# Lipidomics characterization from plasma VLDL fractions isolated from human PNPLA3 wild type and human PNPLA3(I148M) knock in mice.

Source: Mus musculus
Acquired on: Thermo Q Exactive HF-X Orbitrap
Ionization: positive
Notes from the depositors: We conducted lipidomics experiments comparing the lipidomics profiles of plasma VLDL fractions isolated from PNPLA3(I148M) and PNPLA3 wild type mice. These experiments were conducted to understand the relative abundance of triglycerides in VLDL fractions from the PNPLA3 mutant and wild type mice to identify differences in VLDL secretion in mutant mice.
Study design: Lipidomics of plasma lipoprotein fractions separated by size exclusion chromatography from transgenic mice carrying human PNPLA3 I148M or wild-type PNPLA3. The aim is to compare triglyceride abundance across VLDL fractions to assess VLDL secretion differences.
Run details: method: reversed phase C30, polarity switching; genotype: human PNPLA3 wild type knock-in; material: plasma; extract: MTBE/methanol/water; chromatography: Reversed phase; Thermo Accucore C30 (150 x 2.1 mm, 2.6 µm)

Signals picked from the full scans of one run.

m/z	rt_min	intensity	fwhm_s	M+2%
557.4456	6.90	2.3e5	79	-
364.3054	6.90	1.2e5	363	-
487.3609	6.90	1.1e5	100	-
450.3789	6.91	1.0e5	69	-
717.6127	6.94	1.9e5	87	-
616.4905	6.94	1.2e5	69	-
761.5820	6.94	1.1e5	54	-
716.5520	6.96	3.1e5	197	-
420.3682	6.96	1.7e5	120	-
211.0927	6.96	1.2e5	93	-
571.4615	6.97	4.3e5	235	-
388.3420	6.97	2.9e5	7	-
760.6966	6.97	1.5e5	14	-
448.3376	6.97	1.3e5	40	-
201.1598	6.97	1.1e5	48	-
391.3418	6.97	1.1e5	47	-
541.4509	7.00	2.8e5	196	-
294.9389	7.00	1.3e5	189	-
747.5663	7.01	1.8e5	83	-
496.3853	7.01	1.3e5	226	-
659.5139	7.03	3.4e5	233	-
323.1826	7.03	9.9e4	7	-
572.4641	7.04	1.1e5	57	-
312.3258	7.06	1.3e5	6	-
421.3520	7.07	1.1e5	78	-
392.3367	7.09	1.1e5	110	-
747.6828	7.12	2.5e5	46	-
672.5260	7.13	4.6e5	200	-
220.9346	7.13	1.1e5	173	-
297.2034	7.15	1.0e5	23	-
396.3473	7.16	1.1e5	4	-
484.4117	7.16	1.0e5	33	-
256.0869	7.16	1.0e5	26	-
429.3188	7.18	1.0e5	98	-
283.2129	7.19	1.0e5	20	-
517.2567	7.19	9.8e4	16	-
760.6670	7.21	2.3e5	47	-
666.6017	7.25	2.1e5	41	-
309.1305	7.26	1.2e5	42	-
392.3735	7.26	1.1e5	11	-
226.0121	7.28	1.0e5	22	-
739.5740	7.31	4.1e5	45	-
256.2271	7.31	1.1e5	122	-
683.6093	7.32	4.2e5	44	-
726.6114	7.32	1.8e5	78	-
706.6419	7.32	1.0e5	15	-
725.6879	7.34	2.6e5	42	-
290.2838	7.34	1.5e5	7	-
203.1504	7.34	1.1e5	84	-
406.3528	7.34	1.0e5	75	-
761.6935	7.35	2.1e5	33	-
701.5477	7.35	1.2e5	46	-
740.5780	7.37	2.0e5	44	-
720.6529	7.37	1.6e5	41	-
333.1525	7.37	1.1e5	27	-
746.6762	7.38	4.4e5	45	-
786.6860	7.38	1.2e5	46	-
226.0121	7.38	1.0e5	5	-
665.5972	7.40	3.3e5	42	-
791.6896	7.40	2.4e5	39	-
759.6736	7.40	1.8e5	34	-
707.1695	7.40	1.6e5	8	-
353.3026	7.40	1.3e5	5	-
719.6083	7.40	1.1e5	9	-
685.6197	7.40	1.1e5	27	-
785.6880	7.40	1.0e5	18	-
510.4029	7.40	9.9e4	11	-
680.6385	7.41	1.7e5	43	-
407.3341	7.41	1.4e5	182	-
480.3914	7.41	1.1e5	21	-
726.6924	7.46	1.3e5	31	-
327.2018	7.47	1.1e5	23	-
769.7145	7.51	1.7e5	42	-
227.1005	7.51	1.0e5	31	-
409.3717	7.57	1.5e5	88	-
220.9346	7.57	1.0e5	30	-
875.7568	7.62	1.5e5	24	-
307.2490	7.62	9.9e4	32	-
719.6498	7.63	4.8e5	27	-
684.6127	7.63	2.2e5	35	-
760.6965	7.63	1.6e5	51	-
478.4105	7.63	1.3e5	125	-
701.6912	7.63	1.1e5	34	-
786.6862	7.63	1.0e5	37	-
320.0358	7.63	1.0e5	29	-
437.3609	7.66	2.0e5	172	-
679.6355	7.68	3.0e5	94	-
229.1047	7.68	1.2e5	52	-
726.6921	7.68	1.0e5	11	-
355.3684	7.69	1.1e5	21	-
470.4206	7.71	2.0e5	23	-
211.1692	7.71	1.0e5	112	-
716.6305	7.72	2.0e5	95	-
492.4031	7.74	1.7e5	15	-
719.6089	7.74	1.2e5	16	-
226.0121	7.74	1.1e5	37	-
701.5477	7.74	1.1e5	12	-
398.3629	7.74	9.8e4	19	-
787.6674	7.75	1.0e5	10	-
227.2118	7.76	1.0e5	62	-
355.3683	7.84	1.3e5	39	-
512.3013	7.85	9.9e4	19	-
368.4251	7.88	1.4e5	24	-
240.1529	7.90	1.0e5	161	-
220.9346	7.97	1.2e5	23	-
266.1386	7.97	1.1e5	292	-
421.3520	7.99	1.1e5	53	-
834.6150	8.05	1.0e5	45	-
419.3154	8.10	1.5e5	93	-
432.2382	8.10	1.0e5	49	-
552.1972	8.16	1.5e5	8	-
230.1752	8.18	9.8e4	30	-
697.6579	8.21	1.1e5	61	-
441.2979	8.22	2.0e5	53	-
361.3271	8.27	1.4e5	93	-
675.6769	8.27	9.9e4	48	-
423.3450	8.34	2.2e5	134	-
404.3314	8.34	1.2e5	159	-
302.2337	8.34	1.1e5	217	-
510.4034	8.34	9.9e4	69	-
752.6364	8.38	1.5e5	24	-
517.2566	8.38	1.1e5	287	-
424.8968	8.41	1.1e5	27	-
309.1673	8.43	9.9e4	148	-
223.0699	8.44	1.8e5	28	-
751.6338	8.47	2.9e5	27	-
709.6822	8.47	1.5e5	27	-
291.2723	8.47	1.0e5	69	-
309.2034	8.49	1.3e5	300	-
318.3003	8.56	1.0e5	265	-
776.2328	8.62	4.6e5	7	61
781.1885	8.63	1.1e5	5	-
656.5104	8.86	1.5e5	14	-
661.4654	8.89	1.4e5	17	-
355.3683	8.92	1.0e5	45	-
333.1527	8.99	1.0e5	25	-
226.0121	9.00	1.3e5	51	-
487.3609	9.06	1.0e5	84	-
216.1457	9.09	1.2e5	344	-
424.8968	9.25	1.0e5	35	-
265.0908	9.25	9.8e4	74	-
366.3732	9.37	1.2e5	5	-
512.5041	9.40	1.7e5	60	-
626.2161	9.43	1.8e5	11	-
287.1827	9.48	1.1e5	46	-
516.4264	9.51	1.0e5	8	-
225.1962	9.59	1.0e5	58	-
447.3452	9.61	1.5e5	71	-
627.2165	9.62	1.2e5	6	-
340.3575	9.68	2.7e5	5	-
226.0120	9.73	1.8e5	11	-
256.0869	9.73	1.1e5	33	-
244.1405	9.74	1.3e5	266	-
786.6320	9.74	1.2e5	8	-
353.2296	9.83	9.9e4	9	-
850.2519	9.87	3.3e5	7	69
249.1463	9.89	1.0e5	151	-
769.6088	9.93	1.4e5	9	-
202.1438	9.96	1.9e5	344	-
215.1755	9.98	9.9e4	181	-
226.0121	9.99	1.5e5	14	-
269.1972	10.11	1.7e5	30	-
322.2526	10.11	1.4e5	16	-
242.1611	10.11	1.0e5	57	-
405.1256	10.13	1.2e5	211	-
395.3503	10.16	3.9e5	93	-
786.6323	10.16	1.9e5	8	-
224.1501	10.17	1.3e5	282	-
204.1240	10.18	1.0e5	80	-
353.1933	10.24	1.0e5	125	-
746.6583	10.26	2.1e5	47	-
674.6201	10.30	3.8e5	35	-
255.0750	10.30	1.0e5	120	-
745.6573	10.32	4.2e5	47	-
725.6882	10.32	1.0e5	50	-
681.5824	10.33	1.8e5	44	-
546.4886	10.33	1.0e5	75	-
675.6235	10.36	2.1e5	28	-
639.5828	10.36	2.0e5	33	-
378.3211	10.45	1.1e5	35	-
211.1691	10.48	1.1e5	13	-
255.1450	10.51	1.2e5	197	-
328.2845	10.51	1.0e5	118	-
528.4992	10.52	1.2e5	48	-
227.1005	10.57	1.2e5	265	-
265.0907	10.57	1.1e5	11	-
333.2398	10.57	1.1e5	143	-
229.1047	10.61	1.1e5	220	-
332.3310	10.63	1.4e5	10	-
553.3902	10.63	1.0e5	5	-
531.4082	10.64	2.0e5	11	-
804.5553	10.64	1.3e5	13	-
701.5609	10.69	1.8e5	9	-
313.1980	10.69	1.6e5	319	-
294.9388	10.73	1.4e5	128	-
340.3322	10.73	1.0e5	116	-
684.6125	10.77	3.0e5	44	-
245.1361	10.82	1.0e5	19	-
705.5913	10.83	3.4e5	36	-
663.6404	10.85	1.4e5	48	-
874.5577	10.88	1.2e5	9	-
700.2348	10.89	1.2e5	7	-
536.1657	10.95	4.4e5	9	32
333.1526	10.97	1.0e5	8	-
219.0859	11.00	1.0e5	103	-
771.6728	11.00	1.0e5	34	-
830.5699	11.03	1.6e5	11	-
780.5546	11.05	1.3e5	11	-
701.2356	11.07	1.3e5	6	-
700.2348	11.08	1.6e5	8	-
226.0992	11.08	1.3e5	126	-
494.4764	11.10	2.4e5	180	-
207.1493	11.10	1.0e5	94	-
924.2710	11.13	2.4e5	8	79
257.1359	11.13	1.6e5	351	-
321.2641	11.13	1.0e5	30	-
546.2857	11.17	9.9e4	16	-
673.5295	11.26	9.8e4	35	-
756.5545	11.28	4.1e5	17	-
671.6087	11.28	1.1e5	30	-
360.3237	11.28	1.0e5	18	-
266.1966	11.29	1.2e5	343	-
689.5597	11.31	1.1e5	4	-
429.3188	11.32	1.1e5	73	-
806.5702	11.41	4.0e5	11	-
323.1456	11.41	1.2e5	283	-
281.1598	11.41	1.0e5	49	-
245.1720	11.45	1.8e5	208	-
295.2243	11.45	1.0e5	66	-
225.1603	11.45	9.9e4	4	-
378.3211	11.47	1.1e5	30	-
512.3012	11.47	1.0e5	88	-
287.1827	11.48	1.0e5	103	-
294.2277	11.51	1.0e5	69	-
279.1064	11.56	1.3e5	300	-
293.2698	11.57	1.1e5	189	-
540.5358	11.59	1.7e5	40	-
381.3404	11.59	1.2e5	125	-
780.5545	11.60	2.3e5	12	-
241.0697	11.60	1.1e5	237	-
235.1915	11.60	9.9e4	49	-
222.1348	11.61	1.3e5	187	-
782.5698	11.64	4.9e5	11	-
760.6675	11.69	1.2e5	153	-
457.2773	11.70	1.6e5	163	-
339.2139	11.70	1.3e5	230	-
343.2243	11.70	1.0e5	43	-
271.1765	11.72	1.1e5	67	-
309.1306	11.73	1.3e5	235	-
287.1466	11.73	1.2e5	288	-
212.1758	11.73	1.1e5	33	-
424.8968	11.76	1.0e5	19	-
288.9219	11.78	2.6e5	285	-
220.9346	11.78	1.2e5	192	-
346.3469	11.81	1.2e5	7	-
508.5820	11.84	1.1e5	9	-
211.1441	11.84	1.0e5	20	-
295.2242	11.87	1.2e5	23	-
329.1933	11.88	1.8e5	95	-
369.2977	11.88	1.7e5	35	-
201.1234	11.88	1.1e5	27	-
268.1021	11.89	9.8e4	50	-
306.0313	11.92	1.0e5	16	-
250.1296	11.94	1.0e5	24	-
215.1755	11.94	9.9e4	21	-
744.5544	11.97	1.2e5	10	-
264.1812	11.97	1.1e5	20	-
337.1982	11.98	1.1e5	26	-
271.1766	11.98	1.1e5	13	-
212.1758	12.01	1.0e5	11	-
756.5540	12.03	3.2e5	11	-
717.6139	12.03	1.3e5	111	-
313.1167	12.03	1.3e5	345	-
215.1389	12.03	1.1e5	4	-
291.2536	12.03	1.1e5	234	-
414.2697	12.04	1.1e5	77	-
266.1475	12.04	1.0e5	384	-
204.1240	12.06	9.9e4	87	-
271.1878	12.07	1.0e5	126	-
744.7003	12.09	3.9e5	26	-
257.1721	12.09	2.0e5	195	-
847.6048	12.09	1.7e5	8	-
338.2174	12.09	1.3e5	236	-
685.6801	12.09	1.2e5	5	-
801.7274	12.10	1.2e5	14	-
730.6805	12.11	4.4e5	15	-
385.2925	12.11	1.4e5	180	-
280.1761	12.11	1.3e5	227	-
673.5289	12.11	1.0e5	24	-
293.2699	12.14	1.4e5	13	-
214.1186	12.14	1.0e5	6	-
219.0859	12.14	1.0e5	12	-
508.5820	12.16	3.0e5	5	-
224.7777	12.16	1.2e5	11	-
256.0868	12.16	1.1e5	12	-
243.1088	12.17	2.0e5	248	-
455.3774	12.17	1.6e5	166	-
731.6866	12.19	3.0e5	22	-
754.7227	12.19	2.3e5	22	-
496.3851	12.19	1.3e5	24	-
266.2227	12.19	1.1e5	10	-
647.6461	12.20	1.5e5	16	-
231.1350	12.20	1.2e5	261	-
204.1595	12.22	1.5e5	305	-
547.3999	12.22	1.5e5	8	-
224.7745	12.22	1.2e5	34	-
222.1348	12.22	1.1e5	11	-
335.2190	12.22	1.1e5	85	-
255.1451	12.22	1.0e5	10	-
308.2432	12.23	1.3e5	194	-
685.6801	12.23	1.2e5	7	-
333.2398	12.23	1.2e5	79	-
302.2336	12.23	1.1e5	8	-
356.2853	12.23	1.1e5	28	-
235.1551	12.25	2.0e5	70	-
255.2178	12.25	1.8e5	22	-
210.1603	12.25	1.6e5	113	-
260.1354	12.25	1.5e5	203	-
776.6971	12.25	1.5e5	12	-
476.3066	12.25	1.4e5	56	-
267.1930	12.25	1.2e5	264	-
567.4921	12.25	1.2e5	103	-
755.6777	12.26	3.4e5	27	-
771.6941	12.26	2.4e5	19	-
750.7223	12.26	2.1e5	20	-
663.6402	12.26	1.9e5	23	-
787.7101	12.26	1.8e5	30	-
855.7411	12.26	1.4e5	21	-
533.5408	12.26	1.2e5	22	-
246.1208	12.26	1.1e5	16	-
386.3414	12.26	1.0e5	13	-
758.6775	12.28	2.8e5	27	-
226.9515	12.28	2.2e5	130	-
800.7255	12.28	2.1e5	29	-
443.1828	12.28	2.0e5	22	-
289.1619	12.28	1.9e5	9	-
201.6381	12.28	1.6e5	11	-
293.1721	12.28	1.3e5	146	-
283.2129	12.28	1.3e5	296	-
454.2928	12.28	1.1e5	6	-
700.6361	12.29	3.1e5	24	-
546.4882	12.29	2.6e5	9	-
295.1877	12.29	2.1e5	263	-
281.1721	12.29	1.6e5	123	-
717.6141	12.29	1.4e5	9	-
231.1202	12.29	1.4e5	197	-
331.2089	12.29	1.1e5	6	-
415.2113	12.31	1.7e5	365	-
998.2903	12.31	1.6e5	3	-
408.3321	12.31	1.6e5	47	-
287.1465	12.31	1.5e5	8	-
240.1899	12.31	1.3e5	83	-
209.1649	12.31	1.2e5	250	-
240.1706	12.31	1.1e5	55	-
353.1544	12.32	4.4e5	12	-
360.3235	12.32	4.2e5	8	-
755.5566	12.32	4.1e5	7	-
556.5304	12.32	3.6e5	13	-
860.7650	12.32	3.0e5	27	-
393.4220	12.32	3.0e5	6	-
281.1220	12.32	2.9e5	13	-
268.1021	12.32	2.9e5	9	-
275.1234	12.32	2.9e5	53	-
223.0698	12.32	2.5e5	17	-
423.3454	12.32	2.5e5	19	-
723.7074	12.32	2.3e5	18	-
221.1759	12.32	2.1e5	84	-
756.6809	12.32	2.0e5	27	-
999.8691	12.32	1.9e5	6	-
212.1587	12.32	1.8e5	251	-
668.6655	12.32	1.8e5	20	-
240.1083	12.32	1.5e5	9	-
390.2976	12.32	1.4e5	9	-
228.1456	12.32	1.4e5	162	-
265.1269	12.32	1.3e5	6	-
429.3189	12.32	1.3e5	36	-
437.1929	12.32	1.2e5	6	-
201.6435	12.32	1.1e5	10	-
207.1492	12.32	1.1e5	10	-
283.0801	12.34	4.7e5	10	-
681.5790	12.34	4.6e5	9	-
251.1114	12.34	4.5e5	11	-
269.0645	12.34	4.3e5	15	-
339.1388	12.34	3.8e5	9	-
237.0959	12.34	3.0e5	14	-
279.1063	12.34	2.8e5	12	-
265.0906	12.34	2.7e5	11	-
381.1492	12.34	2.3e5	10	-
301.1619	12.34	2.0e5	21	-
999.2893	12.34	2.0e5	6	-
356.9092	12.34	1.8e5	24	-
758.1219	12.34	1.8e5	4	-
226.1298	12.34	1.7e5	109	-
381.2975	12.34	1.7e5	5	-
214.0499	12.34	1.6e5	23	-
207.0852	12.34	1.6e5	280	-
203.1503	12.34	1.6e5	90	-
266.1473	12.34	1.5e5	14	-
701.5830	12.34	1.4e5	8	-
258.1561	12.34	1.4e5	7	-
